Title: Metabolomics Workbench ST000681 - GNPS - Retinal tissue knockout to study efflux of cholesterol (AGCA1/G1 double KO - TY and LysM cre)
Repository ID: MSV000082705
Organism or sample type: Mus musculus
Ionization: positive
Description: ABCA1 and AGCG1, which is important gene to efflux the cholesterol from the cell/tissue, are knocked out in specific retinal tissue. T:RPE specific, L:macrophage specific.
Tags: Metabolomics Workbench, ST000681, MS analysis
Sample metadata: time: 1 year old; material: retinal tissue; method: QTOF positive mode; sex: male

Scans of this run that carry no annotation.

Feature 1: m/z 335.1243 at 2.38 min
59.0656 (4), 121.0349 (23), 149.0240 (100)

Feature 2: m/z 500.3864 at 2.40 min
133.0867 (7), 177.1124 (6), 283.1749 (63), 479.3948 (17), 496.4212 (100), 500.3823 (4)

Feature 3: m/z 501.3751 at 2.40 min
283.1754 (41), 479.3966 (15), 496.4195 (80), 501.3730 (100)

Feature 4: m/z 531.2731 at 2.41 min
119.0867 (79), 133.0654 (18), 159.0657 (6), 235.1479 (4), 263.1283 (7), 283.1781 (8), 307.1183 (7), 381.2982 (9), 397.2036 (9), 411.1831 (8), 479.3955 (6), 496.4182 (36), 501.3768 (82), 518.3597 (22), 531.2715 (100)

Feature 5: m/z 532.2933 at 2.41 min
119.0863 (54), 120.0887 (16), 133.0652 (21), 235.1473 (7), 243.1006 (5), 263.1292 (19), 279.1231 (7), 283.1758 (9), 307.1172 (10), 381.3003 (10), 397.2027 (21), 411.1822 (15), 479.3919 (6), 496.4221 (37), 500.3654 (4), 501.3730 (100), 518.3599 (26)

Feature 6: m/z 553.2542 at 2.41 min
235.1471 (2), 263.1249 (3), 381.2961 (2), 397.2003 (3), 411.1814 (2), 479.3890 (2), 496.4248 (6), 501.3748 (17), 518.3569 (4), 531.2698 (40), 532.2759 (15), 553.2546 (100)

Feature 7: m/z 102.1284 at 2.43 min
57.0758 (4), 60.0472 (100), 60.0835 (41), 102.1290 (95)

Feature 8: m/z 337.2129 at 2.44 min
59.0633 (100), 149.0228 (46), 256.2635 (31), 337.2095 (9)

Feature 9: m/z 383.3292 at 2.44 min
256.2663 (6), 301.1415 (14), 342.3734 (100), 383.3314 (14)

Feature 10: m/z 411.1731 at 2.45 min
301.1421 (12), 342.3740 (100), 383.3308 (31), 411.1730 (16)

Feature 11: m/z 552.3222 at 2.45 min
88.1148 (14), 133.0851 (9), 177.1148 (6), 283.1729 (13), 284.1799 (31), 285.1826 (24), 301.1404 (11), 342.3737 (100), 383.3315 (39), 411.1751 (34), 411.2501 (7), 481.4029 (18), 498.2682 (7), 498.3395 (18), 498.4246 (97)

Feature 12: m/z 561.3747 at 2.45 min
59.0632 (31), 283.1771 (9), 284.1800 (26), 285.1813 (29), 301.1399 (10), 331.1474 (9), 342.3728 (77), 383.3297 (31), 411.1686 (25), 411.3149 (7), 481.4065 (16), 498.3274 (8), 498.3814 (6), 498.4259 (90), 552.3232 (39), 552.3801 (18), 552.4368 (4), 561.3748 (100)

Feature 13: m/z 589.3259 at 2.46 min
59.0638 (20), 219.1750 (49), 583.3851 (41), 589.3269 (100)

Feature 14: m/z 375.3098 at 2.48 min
149.0241 (28), 205.0873 (7), 301.1406 (100), 313.1417 (4), 357.3001 (17)

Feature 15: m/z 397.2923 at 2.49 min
119.0870 (11), 133.0638 (4), 149.0232 (100), 167.0331 (16), 205.0869 (4), 251.0495 (5), 279.1575 (6), 301.1423 (69), 357.3015 (29), 375.2934 (7), 391.2063 (4), 391.2683 (6), 391.2962 (10), 391.3419 (5), 397.2926 (81)

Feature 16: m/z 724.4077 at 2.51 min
88.1139 (19), 659.2877 (7), 695.3588 (66), 724.4097 (100)

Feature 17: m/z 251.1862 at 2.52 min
59.0531 (17), 143.0892 (6), 143.1216 (20), 143.1552 (100), 149.0237 (26), 149.0913 (4), 177.0554 (10), 251.1861 (23)

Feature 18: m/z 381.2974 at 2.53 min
102.1289 (9), 149.0242 (100), 171.1317 (7), 203.1743 (5), 205.0840 (19), 205.1011 (9), 221.2304 (7), 263.2383 (14), 269.2374 (5), 281.2508 (6), 299.2557 (40), 313.1459 (31), 313.2670 (14), 313.2875 (8), 330.3305 (14), 330.3456 (20), 339.2205 (34), 363.3144 (15), 381.3007 (25)

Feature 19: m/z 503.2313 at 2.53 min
57.0702 (5), 59.0628 (6), 147.0186 (10), 147.0233 (13), 149.0227 (92), 149.1369 (5), 167.0318 (5), 195.1186 (9), 205.0833 (30), 205.1078 (15), 245.2363 (7), 263.2360 (34), 289.2613 (14), 295.2410 (7), 299.2543 (54), 313.1443 (62), 313.2683 (21), 313.2840 (16), 321.0279 (23), 321.2062 (11), 327.2363 (11), 330.1771 (27), 330.3300 (40), 330.3499 (13), 339.2277 (100), 359.2100 (8), 363.3372 (12), 377.0872 (55), 377.1204 (8), 381.2165 (16), 381.2542 (33), 381.3005 (49), 381.3264 (61), 433.1575 (9), 503.2290 (5)

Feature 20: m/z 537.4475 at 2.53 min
59.0623 (17), 147.0227 (6), 149.0238 (19), 165.0310 (12), 165.0485 (5), 175.0226 (5), 196.1293 (5), 205.0855 (13), 205.1006 (5), 263.2280 (4), 289.2428 (15), 295.2361 (4), 313.1340 (17), 313.1501 (18), 313.2783 (43), 321.0210 (19), 321.2138 (11), 330.2045 (21), 330.3298 (27), 330.3474 (15), 339.2161 (43), 339.2283 (16), 363.3302 (11), 377.0932 (84), 381.1741 (22), 381.2292 (26), 381.3068 (56), 381.3275 (19), 403.2002 (5), 433.1560 (11), 433.1736 (8), 477.3499 (11), 503.2361 (43), 503.3135 (69), 503.3828 (100), 537.4479 (12)

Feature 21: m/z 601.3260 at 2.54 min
71.0625 (12), 119.0876 (7), 120.0917 (8), 121.0914 (4), 133.0681 (8), 134.0707 (6), 147.0220 (5), 184.0741 (10), 237.1563 (6), 263.1319 (8), 264.1319 (7), 265.1295 (5), 295.2676 (4), 299.2722 (5), 308.1388 (5), 309.1369 (6), 313.1461 (4), 313.2729 (4), 339.2270 (4), 377.0980 (13), 381.2217 (6), 381.3131 (13), 399.2065 (8), 413.1677 (7), 433.1594 (5), 503.2290 (5), 503.3327 (6), 503.3665 (9), 503.3928 (16), 533.2813 (100), 537.3777 (5), 537.4294 (7), 537.4544 (7), 550.3091 (9), 550.3889 (42), 601.3273 (15)

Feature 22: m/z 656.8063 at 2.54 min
525.1812 (6), 533.2801 (18), 550.3879 (7), 581.2420 (27), 582.2462 (8), 583.2469 (23), 584.2425 (13), 637.3043 (100), 638.3068 (10), 639.3109 (64), 640.3137 (44), 654.3297 (17)

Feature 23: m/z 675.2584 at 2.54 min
525.1819 (4), 527.1805 (2), 533.2774 (3), 581.2411 (15), 582.2455 (3), 583.2477 (11), 584.2495 (5), 637.3051 (37), 638.3059 (3), 639.3112 (18), 640.3118 (15), 654.3327 (5), 656.3440 (3), 657.3429 (2), 659.2881 (50), 660.2854 (4), 675.2609 (100)

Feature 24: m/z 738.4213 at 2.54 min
102.0923 (5), 102.1293 (23), 581.2442 (12), 637.3018 (39), 639.3117 (10), 640.3129 (5), 659.2833 (30), 675.2617 (100), 738.4213 (92)

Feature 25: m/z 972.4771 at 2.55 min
581.2425 (14), 637.3039 (100), 638.3110 (25), 654.3311 (41), 655.3363 (8), 972.4775 (22)

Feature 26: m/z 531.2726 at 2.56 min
119.0864 (46), 133.0653 (11), 235.1479 (3), 243.1012 (2), 263.1288 (8), 307.1177 (5), 391.3420 (3), 397.2006 (10), 408.3642 (2), 411.1788 (8), 413.3243 (14), 531.2737 (100)

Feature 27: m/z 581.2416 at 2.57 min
393.0898 (4), 525.1749 (14), 531.2723 (48), 553.2548 (100), 581.2410 (81)

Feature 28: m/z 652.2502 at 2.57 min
337.0239 (10), 393.0859 (6), 469.1161 (4), 525.1780 (17), 531.2695 (34), 553.2556 (65), 581.2411 (100), 635.2908 (6)

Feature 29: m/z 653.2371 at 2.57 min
337.0273 (7), 393.0821 (6), 469.1204 (6), 525.1813 (17), 531.2717 (27), 553.2537 (60), 581.2404 (100), 635.2855 (18), 637.3029 (6)

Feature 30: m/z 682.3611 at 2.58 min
527.1862 (5), 528.1859 (8), 581.2415 (18), 582.2440 (8), 583.2496 (15), 584.2496 (44), 637.2988 (29), 638.3032 (21), 639.3140 (4), 640.3129 (100), 657.3406 (17), 659.2831 (32), 660.2877 (34), 682.3603 (35)

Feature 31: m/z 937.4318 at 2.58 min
301.1414 (46), 581.2422 (6), 584.2526 (10), 637.3027 (14), 638.3051 (9), 640.3098 (30), 657.3405 (5), 659.2869 (100), 660.2874 (8), 682.3577 (22), 937.4382 (99)

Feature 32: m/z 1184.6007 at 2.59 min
397.2002 (5), 531.2726 (100), 548.2997 (18), 637.3028 (5), 659.2858 (9), 937.4378 (9), 1184.5959 (59)

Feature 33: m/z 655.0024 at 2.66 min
337.0243 (5), 393.0867 (6), 525.1801 (13), 526.1829 (16), 581.2418 (33), 582.2444 (55), 637.3041 (43), 638.3068 (100), 639.3303 (4)

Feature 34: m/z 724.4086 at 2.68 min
88.1139 (15), 695.3581 (16), 722.1033 (1), 724.4078 (100)

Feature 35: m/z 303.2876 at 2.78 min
57.0787 (17), 59.0639 (91), 88.1142 (22), 89.0620 (50), 107.0727 (100), 128.9580 (24), 135.0801 (40), 135.1182 (16), 138.9700 (31), 156.9784 (32), 157.0110 (17), 159.1160 (36), 169.0885 (15), 177.0762 (18), 194.0792 (19), 197.1329 (16), 199.0230 (26), 213.1106 (67), 220.9674 (21), 226.1145 (17), 257.0139 (18), 260.9707 (15), 261.1147 (19), 268.1644 (15), 268.2061 (30), 268.2833 (19), 271.1150 (25), 275.2003 (27), 278.9710 (46), 279.0312 (25), 285.1714 (45), 286.1392 (23), 286.1570 (16), 286.2289 (58), 286.2475 (23), 286.2540 (19)

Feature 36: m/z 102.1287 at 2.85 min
60.0472 (100), 60.0833 (34), 102.1286 (73)

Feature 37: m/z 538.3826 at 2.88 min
184.0734 (7), 283.2620 (5), 294.3147 (28), 312.3267 (12), 358.2928 (6), 358.3685 (4), 391.2789 (6), 448.3209 (13), 466.3265 (100), 466.4075 (5), 538.3870 (31)

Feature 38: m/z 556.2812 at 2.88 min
159.0806 (26), 175.0162 (5), 231.0782 (6), 466.3292 (13), 483.1933 (8), 538.3886 (11), 539.2551 (100), 556.2772 (9)

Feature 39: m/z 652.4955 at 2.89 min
159.0809 (10), 231.0770 (4), 309.2787 (57), 466.3269 (5), 483.1951 (11), 538.3900 (4), 539.2551 (100), 556.2773 (10), 556.4352 (6), 635.4735 (12), 652.4991 (91)

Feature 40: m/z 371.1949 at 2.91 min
59.0631 (22), 88.1147 (4), 129.0525 (5), 147.0692 (4), 149.0232 (7), 279.0917 (7), 301.1426 (100), 312.3071 (5), 335.1261 (15), 366.2643 (33), 371.1974 (4)
